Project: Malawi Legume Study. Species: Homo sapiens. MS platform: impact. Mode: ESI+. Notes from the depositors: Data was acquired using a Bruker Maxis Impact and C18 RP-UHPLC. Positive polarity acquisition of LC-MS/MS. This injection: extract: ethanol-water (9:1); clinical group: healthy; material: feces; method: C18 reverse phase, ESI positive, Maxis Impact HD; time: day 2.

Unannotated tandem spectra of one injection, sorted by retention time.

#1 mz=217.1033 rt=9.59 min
strong (>30%): 217.1055
medium (5-30%): 80.9493 90.9781
weak (<5%): 82.9442 175.0291 175.0718

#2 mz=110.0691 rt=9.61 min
strong (>30%): 110.0712
medium (5-30%): 97.0111

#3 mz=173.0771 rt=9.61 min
strong (>30%): 173.0789
medium (5-30%): 113.0242 130.0665 131.0684

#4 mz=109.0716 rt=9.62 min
strong (>30%): 80.9375 92.0531 98.9492

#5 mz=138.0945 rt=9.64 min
strong (>30%): 80.0471 97.0372 97.0703 98.0620 116.9739 121.0757 123.0670

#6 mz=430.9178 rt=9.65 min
strong (>30%): 158.9679 226.9509 429.2819
medium (5-30%): 90.9746 101.0561 184.8874 184.9830 191.1565 197.0784 216.9199 291.1304 299.0189 303.9420 305.1889 346.9718 362.1772 384.9518 387.9901 389.0029 428.2954 428.3146 429.2375

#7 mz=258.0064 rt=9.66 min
strong (>30%): 90.9758
medium (5-30%): 87.9744 104.0059 105.0030 136.0847 147.0064 148.0107 159.0286 190.0194 190.9053 191.0352 198.9702 201.0629 216.1295 231.1555 239.1485 240.2698 256.1655
weak (<5%): 145.0385 256.3050

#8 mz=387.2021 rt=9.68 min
strong (>30%): 387.1969
medium (5-30%): 148.0115 168.0358 169.0333 179.1029 185.8879 213.9814 216.9279 252.8777 262.2998 311.1785 320.8575 323.0950 329.1667 341.1894 342.1969 385.1734 385.2637
weak (<5%): 78.9779 120.9820 252.9698 253.1443

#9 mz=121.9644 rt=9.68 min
strong (>30%): 121.9660
medium (5-30%): 82.0628

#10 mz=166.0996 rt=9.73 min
strong (>30%): 124.0872 166.0984
medium (5-30%): 125.0715 125.0863 148.0881
weak (<5%): 83.0585 107.0596

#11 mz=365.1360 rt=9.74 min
strong (>30%): 226.9531 365.1364
medium (5-30%): 77.0881 90.9767 123.0447 158.9661 170.0304 193.0663 199.0737 363.1787 363.2169
weak (<5%): 95.0088 122.0369 131.0629 194.0283 197.2372 209.0747 225.0711 233.0229 263.9573 264.2202 292.1078

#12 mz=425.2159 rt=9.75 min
strong (>30%): 237.1119 305.0740 425.2103
medium (5-30%): 90.9753 109.0642 123.0432 150.0706 170.0360 177.0940 180.9923 181.0921 183.0612 200.9502 218.9082 227.0182 236.9907 239.0674 258.0129 291.1102 296.8980 347.0895 423.2324

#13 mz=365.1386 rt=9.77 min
strong (>30%): 90.9763 226.9533 365.1366
medium (5-30%): 104.9974 121.0660 158.9278 158.9645 159.9654 231.0818 249.0193 285.1549 289.1229 295.0916 295.8951 306.2085 309.1765 319.2167 322.9684 335.1820 347.1885 349.1641 363.1886

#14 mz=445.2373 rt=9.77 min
strong (>30%): 443.3400 445.2408
medium (5-30%): 123.0440 123.0789 148.0117 181.0885 198.0939 225.0917 243.0817 255.1289 259.0401 265.1809 306.9550 307.1490 310.8355 310.9354 331.9582 358.1142 372.2403 389.2896 399.2331 443.2209

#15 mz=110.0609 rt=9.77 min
strong (>30%): 83.0453 99.5128 108.5145

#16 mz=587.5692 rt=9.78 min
strong (>30%): 164.8095 195.9714 216.9209 226.9587 235.9792 263.9592 282.2343 283.1199 321.9229 347.0246 368.9433 386.9686 469.3447 519.2014 523.2899 584.5556 585.5683
medium (5-30%): 87.0450 260.9505 295.1523 338.1580 546.9393

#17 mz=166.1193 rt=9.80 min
strong (>30%): 124.0873
medium (5-30%): 107.0622 125.0705 125.0879
weak (<5%): 81.0429 148.0872

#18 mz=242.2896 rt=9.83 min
strong (>30%): 86.9921 90.9751 99.1146 106.9493 107.9539 107.9673 172.9859 173.9927 195.9729 213.9876

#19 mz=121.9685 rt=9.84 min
strong (>30%): 121.9663
medium (5-30%): 83.0596 98.9550

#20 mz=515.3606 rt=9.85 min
strong (>30%): 515.3548
medium (5-30%): 195.9703 196.9740 226.9523 263.9641 331.9427 346.9707 473.9839 492.9979 512.4951 513.2739 513.3280 513.4949
weak (<5%): 200.9513 204.9879 239.0961 261.1895 283.2597 314.9578 316.9634 383.0311 449.0090

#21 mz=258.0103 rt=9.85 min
strong (>30%): 90.9753 190.0216
medium (5-30%): 85.0992 87.9775 90.9544 104.0049 108.9847 120.9889 123.1191 147.0135 147.1355 155.9683 171.0213 177.1007 191.0355 202.0641 208.9829 213.1180 218.1428 256.1573

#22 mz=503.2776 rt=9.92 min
strong (>30%): 503.2808
medium (5-30%): 123.0466 132.9869 157.0923 158.9652 163.0004 184.8925 195.9686 196.9707 200.9604 233.0269 266.1734 301.0260 338.1005 345.2428 368.9994 388.8428 399.2204 457.2759 501.2697 501.3225 501.3819

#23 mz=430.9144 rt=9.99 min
strong (>30%): 90.9769 158.9649 226.9517
medium (5-30%): 80.9454 91.9772 121.0635 214.0544 216.9254 259.0127 261.1483 281.9081 315.9701 327.2266 344.1720 362.1208 373.3128 428.2410 428.3066 428.3789 429.2103 429.2602 429.2889

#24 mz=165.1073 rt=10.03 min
strong (>30%): 124.0877
medium (5-30%): 81.0472 107.0639 125.0924 148.0909
weak (<5%): 84.0456

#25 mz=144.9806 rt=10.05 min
strong (>30%): 121.9666 144.9818
medium (5-30%): 123.9667 131.9629

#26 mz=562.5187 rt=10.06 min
strong (>30%): 559.3851 559.5217 560.3829 560.5266 562.5253
medium (5-30%): 77.9122 158.9611 174.0005 190.0179 191.0167 216.9342 226.9484 289.1419 293.1972 331.9442 337.9224 381.1672 414.1553 430.9182 515.2977 560.4464 560.8850

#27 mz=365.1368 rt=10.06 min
strong (>30%): 90.9752 158.9637 226.9513 365.1386
medium (5-30%): 80.9282 113.0594 144.0963 161.0218 172.9659 174.9860 190.0220 201.0081 226.7859 233.9425 243.1066 252.9829 262.2216 265.0985 291.1252 292.1605 297.1359 363.2002

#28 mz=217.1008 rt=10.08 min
strong (>30%): 80.9471 90.9762
medium (5-30%): 82.9413 134.0718 151.0198 173.9872 188.1088

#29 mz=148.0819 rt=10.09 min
strong (>30%): 123.9638
medium (5-30%): 133.9596

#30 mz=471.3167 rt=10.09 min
strong (>30%): 82.9432 135.0069 138.0674 148.0188 158.9576 198.9963 210.0854 245.1264 253.0478 259.0048 269.1426 293.1767 294.1624 320.8928 337.1153 417.8653 423.3422 439.8622 451.2888 469.2426 469.3419 469.4755
